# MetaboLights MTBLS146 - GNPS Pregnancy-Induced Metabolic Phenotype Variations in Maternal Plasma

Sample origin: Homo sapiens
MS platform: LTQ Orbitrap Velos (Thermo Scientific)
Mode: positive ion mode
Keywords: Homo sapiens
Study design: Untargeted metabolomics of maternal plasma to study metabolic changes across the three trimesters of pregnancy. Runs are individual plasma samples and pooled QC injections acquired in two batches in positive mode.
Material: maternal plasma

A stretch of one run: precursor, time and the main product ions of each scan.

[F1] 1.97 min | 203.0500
mz=100.114 | i=916
mz=125.108 | i=433
mz=133.155 | i=322
mz=143.120 | i=312
mz=172.136 | i=999
mz=175.163 | i=41
mz=185.144 | i=970
mz=186.231 | i=270

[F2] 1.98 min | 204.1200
mz=60.084 | i=130
mz=85.026 | i=999
mz=144.144 | i=69
mz=145.071 | i=920

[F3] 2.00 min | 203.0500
mz=114.138 | i=71
mz=126.166 | i=378
mz=133.163 | i=221
mz=143.081 | i=399
mz=158.144 | i=317
mz=159.089 | i=97
mz=171.158 | i=50
mz=172.204 | i=502
mz=185.064 | i=999
mz=186.120 | i=131

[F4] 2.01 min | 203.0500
mz=113.059 | i=50
mz=115.090 | i=186
mz=116.109 | i=396
mz=143.077 | i=471
mz=172.194 | i=427
mz=175.156 | i=98
mz=185.124 | i=999
mz=186.159 | i=120

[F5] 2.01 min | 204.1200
mz=85.064 | i=999
mz=144.183 | i=65
mz=145.041 | i=903

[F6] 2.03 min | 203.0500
mz=83.012 | i=61
mz=113.152 | i=100
mz=126.169 | i=323
mz=143.158 | i=509
mz=146.009 | i=50
mz=158.202 | i=272
mz=167.206 | i=195
mz=172.165 | i=442
mz=185.073 | i=999
mz=186.153 | i=93

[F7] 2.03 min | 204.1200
mz=60.082 | i=135
mz=85.034 | i=999
mz=144.156 | i=72
mz=145.070 | i=904

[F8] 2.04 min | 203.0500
mz=82.955 | i=102
mz=100.110 | i=594
mz=116.069 | i=280
mz=125.144 | i=501
mz=126.069 | i=263
mz=133.129 | i=151
mz=143.065 | i=439
mz=158.127 | i=448
mz=175.065 | i=143
mz=185.148 | i=999

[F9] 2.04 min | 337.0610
mz=175.079 | i=243
mz=203.106 | i=999
mz=204.037 | i=714
mz=217.090 | i=645
mz=221.083 | i=120
mz=233.099 | i=191
mz=247.096 | i=911
mz=279.131 | i=585
mz=291.102 | i=123
mz=293.162 | i=110

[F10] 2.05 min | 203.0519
mz=100.061 | i=456
mz=126.160 | i=216
mz=143.045 | i=714
mz=144.000 | i=148
mz=158.153 | i=566
mz=159.081 | i=146
mz=160.155 | i=133
mz=172.166 | i=656
mz=175.159 | i=150
mz=185.074 | i=999

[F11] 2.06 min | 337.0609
mz=175.087 | i=215
mz=203.125 | i=999
mz=204.045 | i=645
mz=217.107 | i=637
mz=221.133 | i=100
mz=233.102 | i=193
mz=247.155 | i=872
mz=279.142 | i=627
mz=291.113 | i=124
mz=293.177 | i=116

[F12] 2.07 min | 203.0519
mz=88.101 | i=173
mz=113.081 | i=131
mz=133.133 | i=204
mz=143.108 | i=729
mz=158.190 | i=821
mz=159.150 | i=334
mz=172.098 | i=316
mz=175.133 | i=152
mz=183.125 | i=107
mz=185.080 | i=999
